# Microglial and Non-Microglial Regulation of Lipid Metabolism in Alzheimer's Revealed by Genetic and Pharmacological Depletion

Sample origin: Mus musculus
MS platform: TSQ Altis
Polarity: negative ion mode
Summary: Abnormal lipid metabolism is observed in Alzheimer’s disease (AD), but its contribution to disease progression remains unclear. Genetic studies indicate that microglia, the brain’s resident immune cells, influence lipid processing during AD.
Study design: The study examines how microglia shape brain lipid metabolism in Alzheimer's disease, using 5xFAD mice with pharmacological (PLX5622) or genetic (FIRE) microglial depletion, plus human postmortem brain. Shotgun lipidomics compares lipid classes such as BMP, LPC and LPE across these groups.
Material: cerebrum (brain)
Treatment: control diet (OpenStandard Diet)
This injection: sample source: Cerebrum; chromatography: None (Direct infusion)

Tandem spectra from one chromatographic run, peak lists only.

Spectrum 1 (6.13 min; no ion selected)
646.1702 0.45
636.3343 0.33
624.0845 0.77
565.8340 0.17
564.5094 0.81
563.7500 0.04
551.4890 0.44
550.5670 1.00

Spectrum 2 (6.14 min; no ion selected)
647.5833 0.03
606.6667 0.18
580.4167 0.04
565.5836 0.19
564.5275 1.00
550.4963 0.74
510.4167 0.18

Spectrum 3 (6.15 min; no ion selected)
678.2500 0.27
675.5009 0.10
659.6686 0.11
647.6667 0.11
646.8333 0.11
609.4167 0.09
586.5833 0.07
575.5046 0.09
564.4542 1.00
550.5090 0.58

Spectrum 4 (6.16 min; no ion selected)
649.5909 0.19
647.8694 0.03
646.7631 0.40
565.3684 0.11
564.4200 1.00
550.3119 0.37

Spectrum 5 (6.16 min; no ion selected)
653.6667 0.03
649.6667 0.03
646.7515 0.34
600.4167 0.03
590.4239 0.05
573.2500 0.02
565.3992 0.03
564.4556 1.00
551.6650 0.10
550.5137 0.46

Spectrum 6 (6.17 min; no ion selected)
654.0850 0.47
647.7500 0.07
646.4878 0.66
635.5936 0.09
618.6671 0.30
604.0833 0.27
565.5322 0.55
564.4880 1.00
551.7185 0.15
550.6444 0.69

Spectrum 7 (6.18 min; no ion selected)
647.7500 0.14
646.6793 0.50
634.5875 0.12
621.1667 0.07
619.6691 0.09
564.3411 1.00
559.5039 0.06
551.5833 0.25
550.5323 0.18

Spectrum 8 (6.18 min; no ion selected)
652.4197 0.26
593.8336 0.10
565.5890 0.17
564.4999 0.75
551.5493 0.09
550.3962 1.00

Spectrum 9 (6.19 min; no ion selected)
648.5839 0.72
646.7512 0.08
573.5000 0.04
564.4224 1.00
551.3453 0.02
550.6667 0.08

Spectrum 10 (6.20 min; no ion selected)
676.3372 0.07
675.0833 0.05
664.5000 0.08
646.8430 0.53
565.3243 0.14
564.4550 1.00
551.4712 0.56
550.5664 0.80
546.9167 0.05
536.1667 0.37

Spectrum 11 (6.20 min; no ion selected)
646.8675 0.42
642.1667 0.20
636.3340 0.49
575.5002 0.75
566.4186 0.39
565.4416 0.40
564.4366 0.94
552.6680 0.12
551.5883 0.12
550.5929 1.00

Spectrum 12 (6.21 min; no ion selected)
646.7108 0.08
582.4167 0.12
564.5054 1.00
551.5833 0.12
550.4938 0.29
